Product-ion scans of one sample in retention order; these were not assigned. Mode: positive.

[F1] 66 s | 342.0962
[174.0555,100%]
[175.0607,17%]
[204.0650,5%]
[342.0930,15%]

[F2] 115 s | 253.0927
[122.0706,11%]
[134.0708,4%]
[150.0648,41%]
[151.0682,6%]
[163.1010,4%]
[207.0888,100%]
[208.0930,8%]
[253.0919,8%]

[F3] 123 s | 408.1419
[138.0674,5%]
[144.0365,14%]
[149.0808,6%]
[153.0414,12%]
[166.0447,24%]
[175.0499,15%]
[194.0789,13%]
[195.0572,7%]
[195.0865,14%]
[196.0494,5%]
[201.0707,4%]
[204.0617,22%]
[210.0763,8%]
[217.0692,54%]
[223.0668,15%]
[232.0719,97%]
[235.0803,12%]
[241.0763,100%]
[242.0801,5%]
[251.0445,6%]
[255.0382,4%]
[269.0564,11%]
[273.0512,8%]
[287.0659,13%]
[320.1067,33%]

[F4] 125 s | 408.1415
[138.0661,6%]
[144.0372,13%]
[149.0821,5%]
[153.0412,12%]
[166.0446,23%]
[175.0488,13%]
[194.0803,13%]
[195.0589,7%]
[195.0872,14%]
[196.0488,5%]
[201.0708,5%]
[204.0618,23%]
[210.0766,11%]
[214.0597,4%]
[217.0692,56%]
[218.0710,4%]
[223.0669,14%]
[232.0719,99%]
[235.0795,13%]
[241.0767,100%]
[251.0442,5%]
[255.0396,5%]
[269.0549,10%]
[273.0511,9%]
[287.0659,14%]
[320.1063,37%]

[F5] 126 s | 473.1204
[84.9604,43%]
[102.9693,9%]
[123.0446,4%]
[139.0403,5%]
[195.0886,12%]
[205.0489,5%]
[279.0381,12%]
[283.0634,5%]
[297.0512,70%]
[298.0532,14%]
[315.0612,100%]
[316.0633,14%]
[323.0729,13%]

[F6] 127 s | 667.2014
[84.9600,10%]
[195.0857,7%]
[279.0387,17%]
[297.0504,72%]
[298.0534,8%]
[315.0612,100%]
[316.0615,12%]
[473.1206,6%]

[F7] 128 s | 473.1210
[84.9603,38%]
[102.9694,11%]
[123.0431,4%]
[195.0871,16%]
[279.0352,13%]
[283.0628,5%]
[297.0502,75%]
[298.0557,7%]
[315.0606,100%]
[316.0629,10%]
[323.0763,20%]

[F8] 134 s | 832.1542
[211.1302,100%]
[212.1330,11%]
[644.0101,21%]

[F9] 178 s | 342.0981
[120.0837,5%]
[139.0382,6%]
[146.0616,7%]
[147.0665,4%]
[162.0568,6%]
[163.0407,4%]
[174.0539,100%]
[175.0611,19%]
[190.0463,6%]
[204.0673,6%]
[342.0948,19%]

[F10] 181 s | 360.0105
[123.0435,24%]
[147.0425,14%]
[165.0543,100%]
[166.0596,7%]
[195.0647,4%]
[207.0658,13%]
[317.1004,22%]

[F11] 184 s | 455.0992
[123.0419,10%]
[139.0386,100%]
[140.0426,9%]
[141.0433,4%]
[147.0450,7%]
[165.0544,4%]
[179.0036,9%]
[191.0000,7%]
[197.0107,7%]
[209.0126,7%]
[215.0243,6%]
[227.0229,16%]
[243.0398,7%]
[257.0283,7%]
[285.0476,5%]
[303.0563,4%]
[329.0334,8%]
[343.0544,4%]
[347.0446,25%]
[348.0445,4%]
[361.0590,5%]
[365.0532,16%]
[366.0543,5%]

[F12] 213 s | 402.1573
[123.0438,14%]
[149.0581,5%]
[163.0397,7%]
[177.0541,100%]
[178.0576,10%]
[189.0553,6%]
[191.0694,20%]
[205.0493,53%]
[206.0535,8%]
[233.0908,7%]
[250.1120,43%]
[251.1168,5%]
[262.1068,6%]
[311.0887,6%]

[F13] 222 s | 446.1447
[123.0439,100%]
[124.0476,13%]
[139.0382,85%]
[140.0413,11%]
[147.0422,9%]
[151.0378,18%]
[153.0186,28%]
[163.0397,6%]
[203.0346,7%]
[231.0283,4%]
[276.0939,18%]
[428.1425,10%]

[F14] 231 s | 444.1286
[123.0428,10%]
[139.0381,22%]
[151.0371,10%]
[163.0381,12%]
[165.0550,5%]
[177.0569,12%]
[191.0320,8%]
[203.0322,59%]
[204.0371,5%]
[205.0533,7%]
[231.0299,39%]
[232.0339,7%]
[233.0458,6%]
[248.0938,11%]
[250.1078,7%]
[273.0382,7%]
[276.0861,100%]
[277.0872,11%]
[279.0471,5%]
[288.0863,11%]
[294.0999,11%]
[337.0732,12%]
[353.0642,6%]
[355.0786,10%]
[365.0658,7%]
[371.0794,7%]
[383.0807,15%]
[410.1227,5%]
[428.1382,21%]

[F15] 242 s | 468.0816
[123.0420,7%]
[137.0253,11%]
[137.0594,60%]
[139.0393,42%]
[147.0404,5%]
[163.0388,17%]
[165.0552,8%]
[179.0678,8%]
[185.0457,5%]
[191.0332,100%]
[192.0368,10%]
[257.0454,16%]
[259.0585,16%]
[301.0684,30%]
[303.0463,6%]
[308.0245,6%]
[309.0389,8%]
[313.0706,7%]
[409.0952,19%]
[427.0912,6%]
[451.0632,5%]

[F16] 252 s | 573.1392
[257.0417,4%]
[269.0445,64%]
[270.0470,8%]
[421.0919,100%]
[422.0942,35%]
[573.1401,21%]

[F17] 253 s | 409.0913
[123.0428,16%]
[139.0376,6%]
[153.0138,7%]
[165.0523,14%]
[207.0650,4%]
[229.0493,5%]
[245.0451,7%]
[257.0449,100%]
[258.0495,20%]
[287.0618,5%]
[317.1028,5%]
[409.0902,28%]

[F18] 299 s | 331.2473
[242.0562,6%]
[258.0557,5%]
[270.0530,20%]
[286.0464,7%]
[287.0565,14%]
[301.0333,15%]
[302.0432,7%]
[315.0500,100%]
[316.0568,29%]

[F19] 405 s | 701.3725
[539.3193,12%]
[644.0135,4%]
[701.3706,100%]

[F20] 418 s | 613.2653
[136.0737,7%]
[162.0541,43%]
[163.0594,5%]
[180.0651,100%]
[181.0681,9%]
[236.0909,4%]
[260.0310,6%]
[334.0699,5%]
[337.2755,13%]
[498.3214,10%]
[595.2515,5%]
[596.2973,14%]
[597.2979,4%]
[613.2689,17%]

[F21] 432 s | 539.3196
[104.1045,1%]
[146.9813,1%]
[184.0738,2%]
[185.0422,1%]
[485.2647,8%]
[509.2537,1%]
[511.2691,2%]
[537.3163,1%]
[539.3190,100%]

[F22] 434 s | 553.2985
[198.9735,8%]
[377.2655,6%]
[378.2648,1%]
[419.2780,1%]
[463.2211,11%]
[476.2215,3%]
[477.2124,1%]
[553.2986,100%]

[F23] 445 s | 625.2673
[477.9882,6%]
[540.0056,12%]
[558.0160,4%]
[622.0293,100%]
[623.0321,24%]

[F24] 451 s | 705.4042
[184.0733,3%]
[543.3539,9%]
[544.3550,5%]
[545.3569,2%]
[644.0135,1%]
[705.4044,100%]

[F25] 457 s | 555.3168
[379.2856,12%]
[421.3012,3%]
[553.2868,5%]
[555.3149,100%]

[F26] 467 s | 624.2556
[477.9875,4%]
[540.0042,11%]
[558.0168,4%]
[622.0288,100%]

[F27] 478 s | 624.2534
[477.9882,5%]
[540.0047,12%]
[622.0286,100%]

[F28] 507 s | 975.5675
[353.2727,4%]
[681.3506,4%]
[975.5645,100%]

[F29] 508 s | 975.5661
[353.2664,4%]
[644.0172,2%]
[681.3506,3%]
[682.3488,2%]
[697.3476,3%]
[975.5683,100%]

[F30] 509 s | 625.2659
[451.2159,5%]
[466.2341,5%]
[477.9897,6%]
[493.2575,4%]
[521.2562,5%]
[538.2569,17%]
[539.2622,7%]
[540.0063,13%]
[558.0145,5%]
[565.2452,12%]
[566.2487,9%]
[622.0287,100%]
[623.0333,24%]
[625.2658,33%]

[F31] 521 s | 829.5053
[184.0745,9%]
[519.2981,6%]
[551.2901,6%]
[829.5092,100%]

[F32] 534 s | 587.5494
[460.2269,4%]
[461.2357,3%]
[505.2331,2%]
[533.2539,23%]
[587.5495,100%]

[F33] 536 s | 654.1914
[494.1527,12%]
[495.1499,6%]
[496.1435,4%]
[539.2448,13%]
[540.2466,5%]
[594.1696,100%]
[595.1722,41%]
[596.1678,51%]
[597.1705,10%]

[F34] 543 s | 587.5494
[499.2501,4%]
[587.5493,100%]

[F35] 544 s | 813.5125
[184.0731,2%]
[317.1983,1%]
[334.2466,1%]
[335.2585,1%]
[519.2927,10%]
[520.2964,4%]
[535.2878,7%]
[536.2907,3%]
[635.4651,1%]
[813.5127,100%]

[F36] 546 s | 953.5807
[263.9544,3%]
[381.2964,3%]
[597.4164,6%]
[598.4149,3%]
[697.3423,4%]
[813.5164,3%]
[814.5149,5%]
[953.5815,100%]

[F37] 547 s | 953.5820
[597.4096,8%]
[598.4188,3%]
[659.3589,4%]
[697.3504,6%]
[813.5173,6%]
[814.5287,4%]
[953.5801,100%]

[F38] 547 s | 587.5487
[145.1012,4%]
[587.5493,100%]

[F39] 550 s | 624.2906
[477.9897,5%]
[540.0073,11%]
[558.0179,5%]
[622.0291,100%]

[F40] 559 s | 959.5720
[537.3101,3%]
[538.3061,3%]
[957.5574,3%]
[959.5706,100%]

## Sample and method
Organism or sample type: Camellia sinensis
Mass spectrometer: maXis
Strain: Pu'er tea
Brand: Numi
Material: dry tea leaves
Method: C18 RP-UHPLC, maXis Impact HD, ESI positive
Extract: ethanol-water (19:1)
Treatment: no brewing (dry leaves)
Project: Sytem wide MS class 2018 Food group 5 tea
